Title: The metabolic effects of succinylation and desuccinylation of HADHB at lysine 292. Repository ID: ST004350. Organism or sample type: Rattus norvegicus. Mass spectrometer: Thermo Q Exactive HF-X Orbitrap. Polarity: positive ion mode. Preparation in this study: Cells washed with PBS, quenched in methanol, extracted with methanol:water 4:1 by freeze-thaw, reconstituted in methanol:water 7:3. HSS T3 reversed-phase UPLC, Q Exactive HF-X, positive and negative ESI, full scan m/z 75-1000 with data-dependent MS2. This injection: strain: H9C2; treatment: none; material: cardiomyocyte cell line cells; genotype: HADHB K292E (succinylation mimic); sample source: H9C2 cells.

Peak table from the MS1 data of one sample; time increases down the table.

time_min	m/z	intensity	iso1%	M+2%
0.76	214.0062	7.8e6	-	-
0.76	564.5837	7.4e6	-	-
0.76	156.8775	5.7e6	-	-
0.76	341.0282	5.7e6	-	-
0.76	356.7738	5.6e6	-	-
0.76	398.9877	5.2e6	-	-
0.76	227.9442	4.4e6	-	-
0.76	329.9225	4.2e6	-	-
0.76	474.6906	4.1e6	-	-
0.76	280.0927	4.0e6	-	-
0.76	467.1034	4.0e6	-	-
0.76	378.7296	3.9e6	-	-
0.76	682.5021	3.9e6	-	-
0.76	456.9440	3.6e6	-	-
0.76	668.5206	3.5e6	-	-
0.76	299.0434	3.4e6	-	-
0.76	345.8590	3.3e6	-	-
0.76	458.9429	3.3e6	-	-
0.76	400.9842	3.2e6	-	-
0.76	287.9003	2.7e6	-	-
0.76	331.9201	2.4e6	-	-
0.76	273.9628	2.4e6	-	-
0.76	320.7699	2.1e6	-	-
0.76	568.5773	2.0e6	-	-
0.76	452.6597	1.8e6	-	-
0.77	432.7426	8.7e6	-	-
0.77	271.9656	8.4e6	-	-
0.77	604.5695	7.8e6	-	-
0.77	486.6560	7.6e6	-	-
0.77	666.5262	7.5e6	-	-
0.77	472.6957	7.2e6	-	-
0.77	782.4379	7.1e6	-	-
0.77	436.7369	7.1e6	-	-
0.77	378.7773	6.6e6	-	-
0.77	610.5597	6.4e6	-	-
0.77	508.6267	6.3e6	-	-
0.77	494.6468	6.3e6	-	-
0.77	436.6878	6.2e6	-	-
0.77	320.8192	6.0e6	-	-
0.77	780.4477	5.6e6	-	-
0.77	552.6066	5.6e6	-	-
0.77	622.5387	5.5e6	-	-
0.77	274.8387	5.5e6	-	-
0.77	414.7346	4.7e6	-	-
0.77	334.7940	4.6e6	-	-
0.77	784.4324	4.6e6	-	-
0.77	624.5362	4.5e6	-	-
0.77	219.0265	4.4e6	-	-
0.77	662.5317	4.2e6	-	-
0.77	285.9030	4.2e6	-	-
0.77	276.8360	4.0e6	-	-
0.77	798.4123	4.0e6	-	-
0.77	796.4187	3.9e6	-	-
0.77	502.6327	3.9e6	-	-
0.77	778.4529	3.9e6	-	-
0.77	262.8597	3.8e6	-	-
0.77	198.0852	3.6e6	-	-
0.77	680.5012	3.4e6	-	-
0.77	221.9880	3.4e6	-	-
0.77	339.9022	3.4e6	-	-
0.77	392.7525	3.2e6	-	-
0.77	492.6933	3.2e6	-	-
0.77	279.9468	3.2e6	-	-
0.77	450.7117	3.2e6	-	-
0.77	332.7972	3.1e6	-	-
0.77	142.0477	3.1e6	-	-
0.77	343.8618	2.9e6	-	-
0.77	387.8830	2.6e6	-	-
0.77	377.0054	2.5e6	-	-
0.77	626.5349	2.4e6	-	-
0.77	505.7991	2.4e6	-	-
0.77	722.4866	2.4e6	-	-
0.77	337.9054	2.4e6	-	-
0.77	452.7114	2.4e6	-	-
0.77	281.9436	2.2e6	-	-
0.77	182.9016	2.0e6	-	-
0.77	438.7326	2.0e6	-	-
0.77	185.9604	1.8e6	-	-
0.77	405.8149	1.8e6	-	-
0.77	455.8198	1.6e6	-	-
0.77	220.0672	1.6e6	-	-
0.78	307.0826	6.9e6	-	-
0.78	170.0422	6.8e6	-	-
0.78	264.0145	5.1e6	-	-
0.78	447.8394	3.2e6	-	-
0.78	244.0796	3.1e6	-	-
0.78	391.9243	2.0e6	-	-
0.78	216.8808	1.8e6	-	-
0.78	540.6981	1.7e6	-	-
0.79	132.9871	8.3e6	-	-
0.79	138.0523	7.9e6	-	-
0.79	176.0406	6.2e6	-	-
0.79	263.0044	5.6e6	-	-
0.79	613.1596	4.8e6	-	-
0.79	431.9947	4.8e6	-	-
0.79	635.1421	4.5e6	-	-
0.79	320.9644	3.9e6	-	-
0.79	445.8426	2.7e6	-	-
0.79	156.0631	2.6e6	-	-
0.79	550.6525	2.0e6	-	-
0.79	565.7571	1.6e6	-	-
0.81	123.9719	7.3e6	-	-
0.81	129.0522	5.1e6	-	-
0.81	160.0345	4.3e6	-	-
0.81	226.0447	3.6e6	-	-
0.81	249.9832	3.4e6	-	-
0.81	140.0681	3.3e6	-	-
0.81	231.9720	2.7e6	-	-
0.81	255.0001	2.6e6	-	-
0.82	183.1101	6.8e6	-	-
0.82	176.0661	6.5e6	-	-
0.82	134.0187	5.1e6	-	-
0.82	173.0786	4.7e6	-	-
0.82	178.9247	4.5e6	-	-
0.82	214.0244	3.6e6	-	-
0.82	262.9244	3.0e6	-	-
0.82	534.7474	2.7e6	-	-
0.82	376.8449	2.7e6	-	-
0.82	165.0137	2.3e6	-	-
0.82	434.8033	2.2e6	-	-
0.82	364.8663	2.1e6	-	-
0.82	424.7845	1.8e6	-	-
0.82	240.8777	1.8e6	-	-
0.83	120.9663	8.2e6	-	-
0.83	282.9093	8.0e6	-	-
0.83	304.8905	7.9e6	-	-
0.83	362.8696	7.8e6	-	-
0.83	326.9575	7.4e6	-	-
0.83	260.9285	7.3e6	-	-
0.83	202.9699	5.7e6	-	-
0.83	536.7437	5.7e6	-	-
0.83	442.8756	5.5e6	-	-
0.83	384.9167	5.1e6	-	-
0.83	120.0037	3.9e6	-	-
0.83	594.7051	3.7e6	-	-
0.83	422.8253	3.6e6	-	-
0.83	560.7872	3.4e6	-	-
0.83	500.8357	2.6e6	-	-
0.83	318.8876	2.6e6	-	-
0.83	362.8488	2.6e6	-	-
0.83	326.8727	2.6e6	-	-
0.83	652.6528	2.3e6	-	-
0.83	408.9618	2.3e6	-	-
0.83	578.6721	2.0e6	-	-
0.83	466.9194	2.0e6	-	-
0.83	568.6647	1.6e6	-	-
0.83	401.2861	1.4e6	-	-
0.83	306.8705	1.3e6	-	-
0.84	454.7416	5.2e6	-	-
0.84	224.9517	5.0e6	-	-
0.84	274.9644	4.5e6	-	-
0.84	299.0095	4.4e6	-	-
0.84	480.7809	4.4e6	-	-
0.84	476.7887	4.4e6	-	-
0.84	79.9904	3.8e6	-	-
0.84	217.0066	3.7e6	-	-
0.84	444.8735	3.6e6	-	-
0.84	538.7396	3.0e6	-	-
0.84	310.8751	2.8e6	-	-
0.84	386.9161	2.7e6	-	-
0.84	502.8264	2.6e6	-	-
0.84	306.8890	2.6e6	-	-
0.84	596.6933	2.4e6	-	-
0.84	654.6531	2.4e6	-	-
0.84	540.7049	2.3e6	-	-
0.84	159.0276	2.2e6	-	-
0.84	150.9768	2.0e6	-	-
0.84	317.1151	1.5e6	-	-
0.84	558.7940	1.5e6	-	-
0.84	199.9906	1.4e6	-	-
0.84	342.8203	1.4e6	-	-
0.86	89.1080	6.1e6	-	-
0.86	570.6508	4.5e6	-	-
0.86	192.9615	3.8e6	-	-
0.86	308.8781	2.9e6	-	-
0.86	250.9203	2.8e6	-	-
0.86	496.7393	2.5e6	-	-
0.86	410.7572	2.4e6	-	-
0.86	422.7877	2.2e6	-	-
0.86	332.9232	1.6e6	-	-
0.87	598.6555	3.8e6	-	-
0.87	412.7576	2.7e6	-	-
0.87	470.6967	2.4e6	-	-
0.87	648.5643	2.3e6	-	-
0.87	600.6636	2.3e6	-	-
0.87	252.9172	1.8e6	-	-
0.87	380.8216	1.2e6	-	-
0.87	774.5377	1.2e6	-	-
0.87	634.6432	1.1e6	-	-
0.88	518.7235	3.8e6	-	-
0.88	628.6130	2.8e6	-	-
0.88	516.7253	2.8e6	-	-
0.88	520.7201	2.3e6	-	-
0.88	438.7326	1.5e6	-	-
0.88	209.1146	1.2e6	-	-
0.89	179.9332	4.1e6	-	-
0.89	518.7170	3.3e6	-	-
0.89	201.0886	3.0e6	-	-
0.89	864.4220	2.8e6	-	-
0.89	746.5234	2.6e6	-	-
